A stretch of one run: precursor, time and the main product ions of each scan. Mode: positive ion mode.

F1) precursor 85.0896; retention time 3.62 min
53.003(28)|56.050(7)|56.966(47)|57.034(3)|57.058(17)|
58.066(8)|67.055(3)|69.034(7)|69.071(100)|71.074(2)|
71.953(93)

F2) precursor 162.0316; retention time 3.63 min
55.019(8)|56.966(15)|61.029(17)|69.034(22)|72.081(100)|
73.029(14)|73.085(9)|84.081(6)|84.960(6)|85.029(55)|
89.108(16)|91.040(8)|97.029(15)|99.003(14)|99.044(7)|
101.024(8)|103.039(6)|105.070(10)|116.047(39)|117.050(8)|
126.128(8)|127.039(12)|132.081(7)|133.101(6)|139.034(64)|
143.154(8)|160.037(7)|160.181(16)

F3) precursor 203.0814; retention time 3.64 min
56.966(9)|57.071(13)|60.045(6)|61.029(4)|70.066(5)|
72.081(9)|84.045(20)|85.029(6)|90.055(5)|97.029(6)|
98.976(5)|112.112(11)|114.055(9)|126.055(7)|129.138(5)|
130.086(16)|138.055(7)|145.013(5)|149.023(100)|158.118(44)|
158.996(7)|161.096(10)|173.129(6)|175.028(5)|176.030(10)|
176.981(5)|177.007(5)|178.978(4)

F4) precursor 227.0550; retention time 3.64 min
60.082(4)|70.066(11)|72.081(6)|77.042(4)|84.045(2)|
84.081(41)|91.058(5)|93.037(4)|124.076(2)|125.071(9)|
142.086(16)|154.050(3)|167.070(2)|170.081(2)|181.134(4)|
203.938(4)|208.944(2)|209.128(100)|210.132(14)

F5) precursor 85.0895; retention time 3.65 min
53.003(18)|56.050(12)|56.966(55)|57.034(5)|57.058(23)|
58.066(7)|67.055(2)|69.034(5)|69.071(99)|71.953(100)

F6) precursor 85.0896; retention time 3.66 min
53.003(22)|56.050(7)|56.965(46)|57.034(3)|57.058(18)|
58.066(8)|67.055(3)|69.034(5)|69.071(100)|71.952(91)

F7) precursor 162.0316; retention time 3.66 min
56.965(16)|57.034(6)|61.029(16)|69.034(22)|72.081(100)|
73.029(12)|73.085(9)|84.081(6)|84.960(11)|85.029(57)|
89.108(15)|91.039(7)|97.029(16)|99.003(14)|99.044(6)|
101.024(6)|105.070(9)|113.023(5)|114.956(6)|116.047(40)|
126.128(9)|127.039(11)|133.101(6)|135.081(5)|139.034(55)|
143.154(6)|160.037(6)|160.181(15)

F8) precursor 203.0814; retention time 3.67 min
56.966(6)|57.071(13)|60.045(5)|72.081(8)|84.045(18)|
84.081(4)|85.029(8)|86.097(7)|96.045(4)|97.029(6)|
102.092(4)|112.112(23)|114.055(9)|126.055(6)|129.138(4)|
130.086(15)|138.055(8)|149.023(100)|156.065(6)|158.118(68)|
158.997(5)|161.096(10)|173.129(18)|174.131(4)|176.030(6)|
176.981(4)|177.007(5)|178.977(5)

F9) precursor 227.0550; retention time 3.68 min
60.081(4)|70.066(11)|72.081(6)|77.042(4)|84.081(39)|
91.058(5)|93.037(4)|124.076(3)|125.071(9)|142.086(18)|
153.066(2)|154.050(2)|170.081(3)|181.133(4)|182.046(2)|
203.939(4)|209.128(100)|210.132(14)

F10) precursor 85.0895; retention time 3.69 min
53.003(11)|56.050(8)|56.966(50)|57.034(5)|57.058(23)|
58.066(8)|67.055(3)|69.034(5)|69.071(95)|71.953(100)

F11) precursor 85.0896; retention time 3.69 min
53.003(17)|56.050(7)|56.966(50)|57.034(3)|57.058(19)|
58.066(8)|67.055(4)|69.034(5)|69.071(98)|71.952(100)

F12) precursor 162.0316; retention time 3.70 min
56.966(15)|57.034(6)|61.029(16)|69.034(23)|72.081(100)|
73.029(12)|73.085(7)|84.081(6)|84.960(9)|85.029(55)|
89.108(16)|97.029(14)|98.976(6)|99.004(9)|99.044(7)|
101.024(6)|105.070(9)|116.047(34)|117.050(7)|119.018(6)|
126.128(8)|127.039(10)|132.081(6)|133.101(8)|139.035(50)|
143.154(10)|160.037(6)|160.181(16)

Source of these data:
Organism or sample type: Glycine max
Instrument: Q Exactive
Method: positive ion mode, Q Exactive, MS2
Project: Glycine max (soybean)-MS2
